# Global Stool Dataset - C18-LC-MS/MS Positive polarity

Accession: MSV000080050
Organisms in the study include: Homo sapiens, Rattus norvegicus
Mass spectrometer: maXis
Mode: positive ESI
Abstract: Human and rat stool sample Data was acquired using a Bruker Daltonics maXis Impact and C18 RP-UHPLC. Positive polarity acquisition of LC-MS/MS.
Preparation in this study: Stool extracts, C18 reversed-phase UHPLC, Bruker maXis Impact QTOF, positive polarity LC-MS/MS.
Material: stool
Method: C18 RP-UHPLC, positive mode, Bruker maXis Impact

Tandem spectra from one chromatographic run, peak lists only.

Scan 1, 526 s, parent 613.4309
<peaks>
613.4316 (100)
374.9098 (8)
484.3795 (8)
487.7151 (8)
210.0902 (7)
610.2025 (7)
165.0402 (6)
242.8486 (6)
548.3062 (6)
477.1866 (6)
343.1122 (6)
82.9453 (6)
283.2715 (6)
147.0082 (6)
</peaks>

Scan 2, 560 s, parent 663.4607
<peaks>
495.2703 (100)
551.3356 (65)
607.3961 (30)
439.2044 (28)
608.4020 (25)
496.2726 (24)
663.4572 (17)
609.4141 (12)
552.3375 (11)
497.2793 (9)
440.2129 (7)
327.0837 (6)
553.3399 (6)
535.2183 (6)
</peaks>

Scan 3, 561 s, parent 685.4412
<peaks>
685.4409 (100)
227.1268 (5)
483.3767 (4)
497.2768 (3)
93.0731 (3)
123.1242 (2)
201.0720 (2)
219.1781 (2)
221.1973 (2)
666.4818 (2)
669.4609 (2)
171.1054 (2)
610.4011 (2)
135.1126 (2)
</peaks>

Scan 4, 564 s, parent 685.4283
<peaks>
685.4291 (100)
552.3273 (2)
190.9018 (1)
496.2620 (1)
495.2660 (1)
665.4506 (1)
609.3954 (1)
497.2648 (1)
666.4634 (1)
608.3808 (1)
553.3288 (1)
299.0578 (1)
293.2313 (1)
169.1729 (1)
</peaks>

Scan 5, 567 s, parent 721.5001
<peaks>
495.2623 (100)
551.3261 (85)
663.4488 (80)
607.3868 (72)
664.4509 (61)
552.3284 (54)
685.4251 (52)
608.3896 (27)
608.4427 (19)
133.0936 (17)
439.1969 (15)
182.8980 (14)
719.3835 (14)
279.9716 (13)
</peaks>

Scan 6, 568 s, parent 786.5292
<peaks>
124.0863 (100)
663.4489 (17)
125.0835 (17)
607.3847 (12)
664.4462 (11)
551.3240 (10)
608.3879 (9)
552.3376 (8)
123.0931 (6)
495.2575 (6)
496.2660 (6)
372.8561 (5)
127.0870 (5)
149.0528 (5)
</peaks>

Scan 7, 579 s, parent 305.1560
<peaks>
305.1539 (100)
90.0339 (17)
251.1669 (14)
205.1740 (13)
303.1439 (13)
183.0303 (12)
187.0953 (12)
248.2796 (12)
120.0447 (11)
141.8342 (11)
165.0718 (11)
190.1700 (11)
210.8784 (11)
129.0019 (10)
</peaks>

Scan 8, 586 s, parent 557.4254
<peaks>
557.4265 (100)
223.0587 (8)
184.8883 (6)
285.1740 (6)
125.9379 (5)
298.3185 (4)
359.9385 (4)
265.2787 (4)
283.1732 (4)
157.0608 (4)
227.0224 (4)
273.0512 (4)
396.9444 (4)
133.0948 (4)
</peaks>

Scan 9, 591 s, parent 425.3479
<peaks>
425.3475 (100)
184.8842 (8)
423.2269 (8)
149.0436 (7)
133.0430 (6)
225.1138 (6)
136.9998 (5)
121.1027 (5)
295.0839 (5)
174.0056 (5)
138.1261 (4)
156.0399 (4)
295.2068 (4)
175.1088 (4)
</peaks>

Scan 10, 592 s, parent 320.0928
<peaks>
252.1088 (100)
176.1385 (51)
146.0928 (24)
254.1061 (24)
253.1096 (22)
177.1445 (18)
90.9736 (14)
255.1095 (14)
182.1391 (13)
259.1283 (13)
191.0958 (12)
247.0845 (12)
264.0674 (12)
150.1022 (11)
</peaks>

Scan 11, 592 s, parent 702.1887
<peaks>
355.0585 (100)
299.0522 (52)
359.0168 (39)
223.0560 (36)
356.0596 (33)
284.9999 (26)
429.0753 (20)
341.0100 (19)
281.0425 (19)
225.0390 (15)
286.9959 (15)
371.0901 (13)
430.0746 (13)
342.0001 (13)
</peaks>

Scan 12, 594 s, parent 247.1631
<peaks>
124.0850 (100)
148.0850 (38)
165.1119 (16)
125.0881 (9)
107.0588 (8)
149.0846 (7)
187.0850 (6)
107.9673 (6)
136.0909 (6)
145.9751 (5)
87.0397 (4)
147.0553 (4)
150.0945 (4)
108.0430 (4)
</peaks>

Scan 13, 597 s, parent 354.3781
<peaks>
354.3774 (100)
284.2984 (41)
285.3035 (9)
102.0950 (7)
230.1485 (4)
159.1637 (3)
286.3101 (3)
121.1098 (3)
136.1248 (3)
199.9689 (3)
173.1064 (3)
284.1037 (3)
172.1752 (3)
232.1272 (2)
</peaks>

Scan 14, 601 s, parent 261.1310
<peaks>
261.1302 (100)
159.0687 (15)
116.9728 (14)
149.0632 (13)
205.0815 (13)
259.1992 (13)
175.1015 (12)
199.8621 (12)
231.1669 (12)
259.1148 (12)
132.0725 (12)
182.9769 (12)
203.1245 (12)
217.1260 (11)
</peaks>

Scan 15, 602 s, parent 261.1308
<peaks>
261.1308 (100)
192.8783 (19)
178.1336 (17)
202.1199 (14)
145.1089 (13)
191.1312 (13)
246.1139 (13)
259.1237 (13)
98.1062 (12)
103.0548 (12)
194.1057 (12)
159.1239 (11)
122.0837 (11)
121.0644 (11)
</peaks>

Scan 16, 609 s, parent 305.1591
<peaks>
305.1570 (100)
113.0585 (11)
303.1550 (9)
247.1611 (8)
121.0190 (7)
254.9640 (6)
205.1835 (6)
60.0127 (6)
179.0565 (6)
277.0281 (6)
232.1584 (6)
98.9671 (6)
110.0694 (6)
208.0313 (6)
</peaks>

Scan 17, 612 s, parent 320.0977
<peaks>
252.1103 (100)
176.1401 (56)
254.1095 (45)
253.1125 (21)
148.1114 (18)
160.1163 (15)
254.9111 (12)
218.0728 (11)
164.0901 (10)
183.1301 (10)
238.1320 (10)
149.0752 (10)
261.1417 (9)
131.0678 (9)
</peaks>

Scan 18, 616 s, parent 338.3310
<peaks>
102.0881 (100)
100.0744 (52)
256.2559 (52)
242.0595 (49)
221.0363 (48)
110.0843 (46)
254.1400 (46)
186.1871 (45)
199.8984 (45)
298.3296 (44)
109.1020 (43)
167.1016 (43)
190.1017 (43)
159.0013 (41)
</peaks>

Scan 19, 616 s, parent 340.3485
<peaks>
340.3493 (100)
116.1050 (12)
256.2638 (9)
121.0981 (7)
102.0897 (6)
172.1639 (5)
135.1149 (4)
97.1060 (4)
125.0800 (4)
279.1653 (4)
109.1005 (4)
88.0772 (4)
151.1081 (4)
83.0459 (3)
</peaks>

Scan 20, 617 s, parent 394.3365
<peaks>
394.3372 (100)
134.0935 (26)
323.2521 (5)
322.2433 (4)
135.0990 (3)
150.9664 (2)
93.0584 (1)
124.0858 (1)
150.1029 (1)
170.0972 (1)
226.1060 (1)
77.0174 (1)
149.0200 (1)
107.0852 (1)
</peaks>

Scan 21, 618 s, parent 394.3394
<peaks>
394.3392 (100)
134.0948 (22)
322.2461 (8)
323.2548 (3)
135.0958 (2)
151.0480 (2)
355.2423 (2)
149.0220 (1)
322.1627 (1)
322.2834 (1)
133.0882 (1)
379.7086 (1)
130.1588 (1)
265.1081 (1)
</peaks>

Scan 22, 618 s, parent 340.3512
<peaks>
340.3509 (100)
338.1832 (13)
116.1047 (12)
102.0879 (11)
338.2929 (11)
159.1162 (11)
270.2703 (11)
284.1554 (11)
227.0892 (10)
299.1822 (10)
142.9995 (10)
281.1238 (10)
296.2044 (10)
88.0779 (10)
</peaks>

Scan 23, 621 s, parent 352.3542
<peaks>
352.3522 (100)
98.9736 (13)
145.0428 (10)
156.1395 (10)
236.2014 (10)
251.1304 (9)
258.1351 (9)
272.1634 (9)
306.1433 (9)
172.1672 (8)
350.1816 (8)
236.1006 (8)
142.1245 (8)
293.1421 (8)
</peaks>

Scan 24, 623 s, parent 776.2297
<peaks>
355.0706 (100)
299.0616 (50)
223.0638 (48)
359.0261 (45)
356.0673 (34)
371.1009 (30)
429.0891 (26)
285.0083 (24)
357.0706 (21)
360.0280 (19)
281.0547 (17)
445.1243 (14)
430.0914 (13)
301.0600 (13)
</peaks>

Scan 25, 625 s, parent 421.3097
<peaks>
421.3096 (100)
365.2439 (36)
309.1864 (19)
366.2583 (12)
173.0074 (11)
174.9900 (11)
108.0487 (10)
172.1220 (9)
123.0589 (9)
167.9997 (8)
117.0685 (8)
310.1862 (8)
223.9671 (8)
205.0136 (7)
</peaks>

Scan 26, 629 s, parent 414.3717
<peaks>
414.3717 (100)
236.0787 (14)
123.0810 (11)
181.0512 (9)
306.1674 (9)
398.3405 (9)
389.2389 (9)
229.1321 (8)
121.0623 (8)
371.1595 (7)
174.9848 (7)
311.3026 (7)
165.0084 (7)
229.9001 (7)
</peaks>

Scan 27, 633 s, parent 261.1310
<peaks>
261.1298 (100)
259.1127 (23)
135.0888 (15)
133.1012 (14)
136.0858 (13)
201.1106 (13)
234.0727 (13)
172.0776 (12)
148.0745 (11)
176.1517 (11)
198.0981 (11)
147.0987 (11)
217.1231 (11)
109.0740 (11)
</peaks>

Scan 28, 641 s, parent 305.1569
<peaks>
305.1567 (100)
303.1438 (14)
113.0622 (13)
95.0893 (11)
236.0939 (10)
237.1245 (10)
204.9991 (9)
266.1187 (9)
265.1257 (9)
263.1385 (9)
147.0578 (9)
198.1179 (8)
234.1094 (8)
137.0990 (8)
</peaks>
